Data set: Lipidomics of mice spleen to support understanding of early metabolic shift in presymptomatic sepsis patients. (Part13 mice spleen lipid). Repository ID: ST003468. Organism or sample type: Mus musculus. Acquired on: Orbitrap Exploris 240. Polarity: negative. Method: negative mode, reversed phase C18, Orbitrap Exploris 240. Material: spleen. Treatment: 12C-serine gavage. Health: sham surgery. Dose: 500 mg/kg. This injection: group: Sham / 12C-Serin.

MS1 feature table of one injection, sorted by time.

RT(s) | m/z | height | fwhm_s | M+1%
264 | 921.002 | 2.3e5 | 6 | -
264 | 654.088 | 6.3e5 | 5 | 67
264 | 871.008 | 5.3e5 | 7 | 74
264 | 744.226 | 4.6e5 | 5 | -
264 | 1487.285 | 3.9e5 | 3 | 137
264 | 761.148 | 3.4e5 | 8 | -
264 | 912.014 | 3.2e5 | 7 | -
264 | 721.146 | 3.0e5 | 8 | 73
264 | 879.194 | 2.8e5 | 5 | 64
264 | 879.040 | 2.8e5 | 6 | 69
264 | 339.200 | 2.3e5 | 37 | -
264 | 763.148 | 2.3e5 | 8 | -
265 | 717.104 | 1.2e6 | 8 | 64
265 | 653.087 | 9.2e5 | 5 | -
265 | 203.087 | 8.7e5 | 8 | -
265 | 824.146 | 7.6e5 | 10 | -
265 | 1337.267 | 5.9e5 | 3 | 123
265 | 203.074 | 3.9e5 | 8 | -
265 | 719.148 | 3.5e5 | 10 | -
265 | 745.049 | 3.4e5 | 5 | -
265 | 821.123 | 3.0e5 | 7 | -
265 | 762.150 | 2.8e5 | 8 | -
265 | 822.125 | 2.7e5 | 5 | 65
265 | 1399.232 | 2.6e5 | 3 | -
265 | 848.043 | 2.5e5 | 10 | -
265 | 611.132 | 2.3e5 | 4 | -
266 | 769.502 | 1.9e6 | 5 | 47
266 | 860.065 | 1.6e6 | 10 | 73
266 | 297.047 | 9.2e5 | 6 | -
266 | 888.010 | 8.5e5 | 12 | 71
266 | 801.135 | 7.9e5 | 12 | -
266 | 825.146 | 7.1e5 | 8 | 76
266 | 371.066 | 5.6e5 | 5 | -
266 | 1249.215 | 5.4e5 | 3 | 49
266 | 1248.219 | 4.2e5 | 3 | -
266 | 373.045 | 4.0e5 | 4 | -
266 | 288.936 | 3.6e5 | 19 | -
266 | 820.133 | 2.9e5 | 5 | -
266 | 731.176 | 2.8e5 | 14 | -
266 | 581.049 | 2.8e5 | 8 | -
266 | 744.068 | 2.7e5 | 5 | -
266 | 298.047 | 2.6e5 | 4 | -
266 | 873.046 | 2.4e5 | 6 | -
266 | 599.060 | 2.3e5 | 5 | -
266 | 815.140 | 2.3e5 | 5 | -
266 | 593.122 | 1.9e6 | 6 | 59
266 | 683.135 | 8.3e5 | 5 | 59
266 | 521.083 | 8.2e5 | 5 | 39
266 | 886.013 | 7.6e5 | 12 | 88
266 | 567.088 | 5.0e5 | 5 | 44
266 | 863.065 | 4.9e5 | 12 | 75
266 | 780.046 | 4.2e5 | 8 | -
266 | 737.013 | 3.6e5 | 7 | -
266 | 724.050 | 3.3e5 | 5 | -
266 | 739.052 | 3.3e5 | 5 | 49
266 | 372.901 | 3.0e5 | 15 | -
266 | 720.993 | 2.9e5 | 6 | -
266 | 740.012 | 2.6e5 | 5 | -
267 | 639.127 | 2.2e6 | 6 | 58
267 | 727.102 | 1.9e6 | 6 | 64
267 | 784.050 | 1.5e6 | 6 | 61
267 | 1025.161 | 1.3e6 | 4 | 95
267 | 788.075 | 9.4e5 | 6 | 56
267 | 1115.212 | 9.0e5 | 4 | 103
267 | 815.973 | 7.2e5 | 5 | 49
267 | 769.148 | 4.8e5 | 6 | 72
267 | 723.051 | 4.2e5 | 6 | -
267 | 738.012 | 3.7e5 | 6 | -
267 | 565.090 | 3.5e5 | 3 | -
267 | 299.026 | 2.5e5 | 6 | -
267 | 711.130 | 2.4e5 | 3 | 48
267 | 716.127 | 2.2e5 | 4 | -
268 | 953.122 | 2.0e6 | 5 | 88
268 | 722.050 | 4.9e5 | 6 | -
268 | 834.036 | 3.4e5 | 6 | 75
268 | 761.997 | 3.3e5 | 6 | 53
268 | 729.024 | 3.2e5 | 6 | 66
268 | 782.042 | 2.2e5 | 5 | -
268 | 936.112 | 2.1e5 | 3 | -
268 | 755.961 | 1.6e6 | 6 | 47
268 | 753.964 | 1.3e6 | 6 | 52
268 | 824.004 | 7.3e5 | 6 | 75
268 | 813.974 | 5.7e5 | 6 | 64
268 | 805.073 | 4.3e5 | 3 | 49
268 | 739.012 | 4.0e5 | 5 | -
268 | 718.994 | 2.7e5 | 4 | -
268 | 781.044 | 2.6e5 | 5 | -
268 | 741.012 | 2.3e5 | 5 | 63
268 | 733.016 | 2.2e5 | 6 | -
269 | 786.998 | 2.2e5 | 10 | -
269 | 695.130 | 6.9e5 | 5 | 55
269 | 714.055 | 2.7e5 | 7 | 65
270 | 564.344 | 1.3e6 | 5 | 38
270 | 704.026 | 3.2e5 | 5 | 43
270 | 346.177 | 2.8e5 | 5 | -
270 | 802.141 | 2.7e5 | 10 | -
273 | 210.950 | 4.5e5 | 14 | -
274 | 789.144 | 1.2e6 | 5 | 68
274 | 519.103 | 1.2e6 | 8 | 46
274 | 645.130 | 2.4e5 | 8 | 49
276 | 754.076 | 2.1e5 | 9 | -
277 | 725.121 | 8.3e5 | 9 | 59
277 | 744.047 | 6.1e5 | 7 | 58
277 | 795.146 | 4.3e5 | 7 | 77
277 | 734.018 | 3.8e5 | 8 | 59
277 | 205.840 | 2.9e5 | 14 | -
277 | 886.030 | 2.6e5 | 5 | 66
277 | 884.034 | 2.3e5 | 6 | 75
278 | 848.058 | 2.1e6 | 6 | 74
278 | 829.134 | 1.8e6 | 7 | 76
278 | 858.087 | 1.4e6 | 6 | 74
278 | 669.120 | 1.1e6 | 10 | 64
278 | 579.070 | 1.0e6 | 16 | 53
278 | 822.166 | 2.9e5 | 8 | 80
278 | 341.049 | 2.2e5 | 12 | -
279 | 219.845 | 5.3e5 | 13 | -
280 | 221.842 | 3.3e5 | 13 | -
280 | 207.837 | 3.0e5 | 15 | -
281 | 869.533 | 2.7e5 | 5 | 53
283 | 902.116 | 1.5e6 | 13 | -
283 | 878.158 | 6.6e5 | 4 | -
283 | 743.139 | 1.2e6 | 5 | -
283 | 904.114 | 8.8e5 | 13 | 49
283 | 790.146 | 8.4e5 | 3 | -
283 | 791.144 | 7.4e5 | 3 | -
284 | 731.066 | 1.5e6 | 6 | 57
285 | 828.197 | 1.8e6 | 5 | -
285 | 837.175 | 1.2e6 | 6 | 68
285 | 226.025 | 1.1e6 | 5 | -
285 | 918.032 | 6.8e5 | 11 | -
285 | 821.116 | 6.6e5 | 3 | -
285 | 924.143 | 6.2e5 | 6 | -
285 | 905.065 | 6.1e5 | 12 | -
285 | 841.171 | 4.8e5 | 5 | -
285 | 877.159 | 2.0e6 | 12 | -
285 | 243.053 | 1.2e6 | 5 | -
285 | 783.188 | 1.2e6 | 6 | 71
285 | 823.185 | 1.1e6 | 8 | -
285 | 201.071 | 1.1e6 | 5 | -
285 | 317.072 | 6.1e5 | 3 | -
285 | 823.117 | 5.0e5 | 3 | -
285 | 907.062 | 4.9e5 | 13 | -
285 | 505.123 | 4.1e5 | 6 | -
286 | 805.118 | 1.8e6 | 5 | -
286 | 581.140 | 1.4e6 | 5 | 52
286 | 901.080 | 8.3e5 | 6 | -
286 | 944.066 | 7.2e5 | 12 | -
286 | 847.206 | 6.1e5 | 5 | -
286 | 886.115 | 6.0e5 | 8 | -
286 | 201.052 | 5.8e5 | 6 | -
286 | 873.212 | 5.1e5 | 5 | -
286 | 201.302 | 4.8e5 | 3 | -
286 | 200.797 | 4.7e5 | 7 | -
286 | 227.494 | 4.7e5 | 6 | -
287 | 203.074 | 1.3e6 | 5 | -
287 | 920.030 | 9.1e5 | 16 | 58
287 | 507.121 | 9.0e5 | 5 | -
287 | 325.184 | 7.7e5 | 6 | -
287 | 909.076 | 7.5e5 | 5 | -
287 | 910.077 | 7.2e5 | 3 | -
287 | 200.802 | 6.9e5 | 5 | -
287 | 871.184 | 6.0e5 | 8 | -
287 | 440.889 | 4.3e5 | 21 | -
287 | 316.076 | 1.3e6 | 6 | -
287 | 900.080 | 8.0e5 | 6 | -
287 | 915.192 | 7.1e5 | 4 | -
287 | 897.082 | 6.7e5 | 14 | -
287 | 242.943 | 6.0e5 | 121 | -
287 | 899.081 | 4.3e5 | 3 | -
288 | 922.028 | 6.1e5 | 18 | -
288 | 670.121 | 4.5e5 | 4 | -
289 | 916.191 | 4.3e5 | 3 | -
290 | 925.141 | 2.4e5 | 5 | -
290 | 941.153 | 5.6e5 | 5 | -
290 | 923.141 | 4.2e5 | 8 | -
290 | 908.061 | 2.9e5 | 6 | -
290 | 945.066 | 2.7e5 | 4 | -
290 | 310.931 | 2.7e5 | 5 | -
290 | 943.151 | 2.5e5 | 5 | -
290 | 715.124 | 2.5e5 | 5 | -
291 | 903.118 | 1.2e6 | 8 | -
291 | 893.155 | 1.1e6 | 5 | 90
291 | 819.517 | 8.5e5 | 6 | 55
291 | 939.161 | 4.0e5 | 3 | 80
292 | 942.067 | 5.1e5 | 12 | -
292 | 923.029 | 2.8e5 | 13 | -
292 | 696.131 | 2.4e5 | 4 | -
292 | 695.129 | 3.2e5 | 4 | -
293 | 888.051 | 6.7e5 | 22 | 46
294 | 582.049 | 4.5e5 | 5 | -
294 | 874.008 | 2.5e5 | 5 | -
294 | 750.135 | 2.2e5 | 5 | -
295 | 203.087 | 1.2e6 | 5 | -
295 | 869.009 | 5.8e5 | 6 | 74
295 | 940.089 | 4.4e5 | 7 | 52
295 | 965.991 | 4.1e5 | 6 | 73
295 | 919.166 | 4.0e5 | 6 | 62
295 | 976.020 | 3.8e5 | 5 | -
295 | 791.238 | 3.5e5 | 5 | -
295 | 975.022 | 3.2e5 | 6 | -
295 | 955.094 | 3.0e5 | 5 | -
295 | 655.159 | 2.9e5 | 10 | -
295 | 378.918 | 2.3e5 | 25 | -
296 | 699.095 | 1.9e6 | 5 | -
296 | 857.131 | 1.6e6 | 7 | 76
296 | 700.096 | 1.4e6 | 4 | 70
296 | 806.134 | 1.4e6 | 5 | 75
296 | 717.106 | 9.5e5 | 4 | 57
296 | 653.087 | 8.7e5 | 5 | -
296 | 654.088 | 6.9e5 | 4 | -
296 | 655.089 | 5.6e5 | 4 | -
296 | 787.147 | 5.5e5 | 5 | 63
296 | 203.082 | 4.3e5 | 5 | -
296 | 930.061 | 3.7e5 | 7 | 70
296 | 872.063 | 3.0e5 | 4 | 88
296 | 508.876 | 2.7e5 | 11 | -
296 | 963.990 | 2.5e5 | 6 | 77
296 | 924.037 | 2.2e6 | 7 | 80
296 | 877.113 | 1.3e6 | 5 | 71
296 | 905.979 | 1.2e6 | 6 | 64
296 | 581.049 | 1.0e6 | 5 | -
296 | 934.067 | 1.0e6 | 5 | 82
296 | 849.110 | 6.5e5 | 5 | 77
296 | 879.039 | 3.7e5 | 7 | 61
296 | 583.048 | 3.5e5 | 5 | -
296 | 873.008 | 3.2e5 | 5 | -
296 | 948.118 | 3.1e5 | 5 | 73
296 | 912.017 | 3.0e5 | 6 | 52
296 | 984.050 | 2.4e5 | 5 | -
296 | 815.140 | 2.4e5 | 6 | 75
296 | 892.028 | 2.1e5 | 8 | -
297 | 903.979 | 1.0e6 | 6 | 69
297 | 938.090 | 7.1e5 | 5 | 60
297 | 845.533 | 5.6e5 | 5 | 71
297 | 974.019 | 4.0e5 | 6 | -
297 | 889.026 | 3.3e5 | 5 | -
297 | 599.061 | 2.9e5 | 4 | -
297 | 942.075 | 2.2e5 | 7 | -
298 | 699.185 | 3.1e5 | 5 | -
298 | 729.087 | 2.4e5 | 7 | -
298 | 700.186 | 2.3e5 | 4 | -
298 | 910.022 | 2.4e5 | 5 | 82
298 | 656.070 | 2.3e5 | 4 | -
299 | 655.065 | 2.4e5 | 4 | -
299 | 890.097 | 2.1e5 | 6 | -
300 | 818.066 | 2.6e5 | 9 | -
301 | 793.169 | 4.2e5 | 5 | 77
301 | 739.156 | 2.1e5 | 5 | 61
302 | 848.057 | 5.6e5 | 5 | 76
302 | 830.135 | 4.1e5 | 8 | 63
302 | 858.086 | 3.6e5 | 5 | 65
303 | 829.134 | 4.5e5 | 6 | -
303 | 207.837 | 2.2e5 | 18 | -
305 | 1007.148 | 2.3e5 | 5 | 81
305 | 917.098 | 3.7e5 | 5 | 81
305 | 922.079 | 3.0e5 | 10 | 61
306 | 893.155 | 6.3e5 | 6 | -
306 | 894.155 | 5.9e5 | 6 | 82
306 | 929.969 | 3.8e5 | 5 | 53
306 | 919.082 | 3.3e5 | 5 | 93
306 | 927.971 | 3.0e5 | 5 | 81
307 | 953.122 | 1.9e6 | 6 | 91
307 | 803.105 | 1.6e6 | 5 | 71
307 | 849.111 | 1.1e6 | 5 | 67
307 | 817.158 | 1.1e6 | 6 | 78
307 | 727.110 | 6.2e5 | 5 | -
307 | 1069.109 | 3.4e5 | 5 | 62
307 | 1067.115 | 3.1e5 | 6 | 95
307 | 839.083 | 2.9e5 | 5 | 84
307 | 937.999 | 2.5e5 | 5 | 77
307 | 989.099 | 2.4e5 | 6 | 87
307 | 728.108 | 9.6e5 | 7 | 64
307 | 821.533 | 9.3e5 | 5 | 50
307 | 999.130 | 8.6e5 | 5 | 88
307 | 820.150 | 3.4e5 | 5 | -
307 | 579.070 | 2.8e5 | 11 | 50
307 | 1079.985 | 2.3e5 | 5 | 84
308 | 746.115 | 6.9e5 | 7 | -
308 | 695.995 | 3.8e5 | 9 | -
308 | 709.181 | 2.7e5 | 7 | -
308 | 716.174 | 2.1e5 | 5 | 54
309 | 706.023 | 2.2e6 | 8 | 52
309 | 795.518 | 1.3e6 | 5 | 53
309 | 667.135 | 1.1e6 | 7 | 60
309 | 461.116 | 9.5e5 | 7 | -
309 | 769.146 | 7.0e5 | 5 | 51
309 | 653.181 | 6.5e5 | 5 | 55
309 | 747.114 | 5.4e5 | 7 | 43
309 | 788.074 | 5.2e5 | 5 | 67
309 | 210.950 | 5.1e5 | 21 | -
309 | 256.955 | 5.0e5 | 18 | -
309 | 311.169 | 4.4e5 | 10 | 20
309 | 623.168 | 4.3e5 | 5 | 54
309 | 689.156 | 3.6e5 | 5 | 61
309 | 662.084 | 3.6e5 | 7 | -
309 | 655.065 | 3.5e5 | 7 | 60
309 | 780.043 | 2.7e5 | 6 | 57
309 | 663.084 | 2.5e5 | 7 | -
309 | 754.008 | 2.5e5 | 8 | -
309 | 798.102 | 2.4e5 | 5 | 49
309 | 792.072 | 2.3e5 | 5 | 37
309 | 463.113 | 2.1e5 | 8 | -
309 | 745.114 | 8.4e5 | 7 | -
309 | 764.037 | 5.7e5 | 7 | 67
309 | 221.842 | 3.5e5 | 16 | -
309 | 507.121 | 3.2e5 | 7 | 52
309 | 778.044 | 2.3e5 | 5 | 58
309 | 221.025 | 2.2e5 | 19 | -
310 | 724.083 | 2.2e6 | 7 | 55
310 | 579.161 | 6.3e5 | 6 | 50
310 | 738.135 | 5.5e5 | 7 | -
310 | 739.136 | 4.7e5 | 7 | 54
310 | 818.066 | 3.4e5 | 8 | -
310 | 533.156 | 3.1e5 | 5 | 39
310 | 774.065 | 3.1e5 | 6 | 75
310 | 679.045 | 2.9e5 | 6 | -
310 | 712.059 | 2.3e5 | 8 | 55
311 | 793.136 | 7.5e5 | 5 | 38
311 | 916.006 | 7.0e5 | 5 | 58
311 | 914.009 | 5.9e5 | 5 | 66
311 | 907.117 | 5.8e5 | 5 | -
311 | 859.132 | 5.1e5 | 8 | 53
311 | 371.066 | 4.5e5 | 6 | 26
311 | 926.051 | 4.4e5 | 6 | 68
311 | 462.116 | 4.2e5 | 6 | -
311 | 925.055 | 3.3e5 | 7 | -
311 | 756.005 | 3.2e5 | 7 | 45
311 | 949.163 | 2.9e5 | 6 | 64
311 | 881.518 | 2.8e5 | 5 | 50
311 | 820.064 | 2.6e5 | 10 | 72
311 | 934.082 | 2.5e5 | 6 | 87
311 | 493.242 | 2.4e5 | 10 | -
311 | 871.143 | 2.2e5 | 6 | -
311 | 799.140 | 5.6e5 | 9 | 77
311 | 219.845 | 5.3e5 | 17 | -
311 | 977.171 | 3.9e5 | 5 | 91
311 | 996.096 | 3.5e5 | 6 | 94
311 | 693.997 | 3.3e5 | 8 | 62
311 | 924.057 | 3.2e5 | 6 | -
312 | 998.094 | 4.8e5 | 5 | 48
313 | 205.840 | 2.6e5 | 16 | -
313 | 810.034 | 3.0e5 | 10 | 77
315 | 838.011 | 9.2e5 | 3 | 57
315 | 755.114 | 9.1e5 | 3 | 45
315 | 829.115 | 6.6e5 | 4 | 66
315 | 829.981 | 4.0e5 | 3 | 56
315 | 850.037 | 2.9e5 | 3 | -
315 | 774.037 | 2.5e5 | 3 | -
315 | 827.982 | 2.2e5 | 3 | -
316 | 831.112 | 1.1e6 | 8 | -
316 | 595.100 | 3.6e5 | 5 | 46
317 | 834.037 | 1.1e6 | 7 | -
317 | 815.141 | 1.0e6 | 7 | 78
317 | 866.008 | 5.1e5 | 7 | -
317 | 930.013 | 4.8e5 | 7 | -
317 | 905.976 | 3.9e5 | 7 | 73
317 | 904.115 | 3.8e5 | 8 | -
317 | 653.088 | 1.6e6 | 6 | -
317 | 863.103 | 1.6e6 | 7 | 41
317 | 655.088 | 9.2e5 | 5 | 48
317 | 803.122 | 8.4e5 | 7 | -
317 | 867.008 | 6.5e5 | 5 | -
317 | 892.010 | 5.5e5 | 6 | -
317 | 834.110 | 4.4e5 | 7 | -
317 | 849.111 | 3.6e5 | 7 | -
317 | 903.033 | 3.4e5 | 7 | -
318 | 203.087 | 1.2e6 | 7 | -
318 | 744.210 | 1.0e6 | 5 | -
318 | 893.010 | 9.0e5 | 6 | 55
318 | 203.074 | 6.5e5 | 7 | -
318 | 837.031 | 5.5e5 | 6 | -
318 | 746.225 | 3.9e5 | 6 | -
318 | 938.042 | 2.9e5 | 6 | -
318 | 593.123 | 2.8e5 | 8 | -
318 | 811.128 | 1.9e6 | 6 | 59
318 | 654.088 | 1.2e6 | 5 | -
318 | 802.121 | 1.0e6 | 8 | -
318 | 876.037 | 5.8e5 | 7 | 84
318 | 744.027 | 5.5e5 | 5 | -
318 | 841.032 | 5.4e5 | 4 | -
318 | 901.039 | 4.5e5 | 7 | -
318 | 201.071 | 3.6e5 | 7 | -
318 | 909.089 | 3.3e5 | 5 | -
318 | 502.859 | 2.2e5 | 14 | -
319 | 833.034 | 1.6e6 | 7 | -
319 | 891.009 | 7.7e5 | 7 | -
319 | 804.121 | 6.7e5 | 7 | -
319 | 928.014 | 4.4e5 | 7 | 59
319 | 931.012 | 3.2e5 | 7 | -
319 | 732.177 | 2.8e5 | 17 | -
319 | 781.065 | 2.7e5 | 7 | -
320 | 835.031 | 1.3e6 | 7 | 56
320 | 818.140 | 3.8e5 | 7 | -
320 | 828.153 | 3.4e5 | 8 | -
321 | 919.028 | 2.4e5 | 8 | 85
321 | 811.037 | 2.3e5 | 4 | -
322 | 808.037 | 3.1e5 | 18 | 50
322 | 906.131 | 2.7e5 | 5 | 87
322 | 898.559 | 3.8e5 | 6 | 50
322 | 801.140 | 2.8e5 | 5 | -
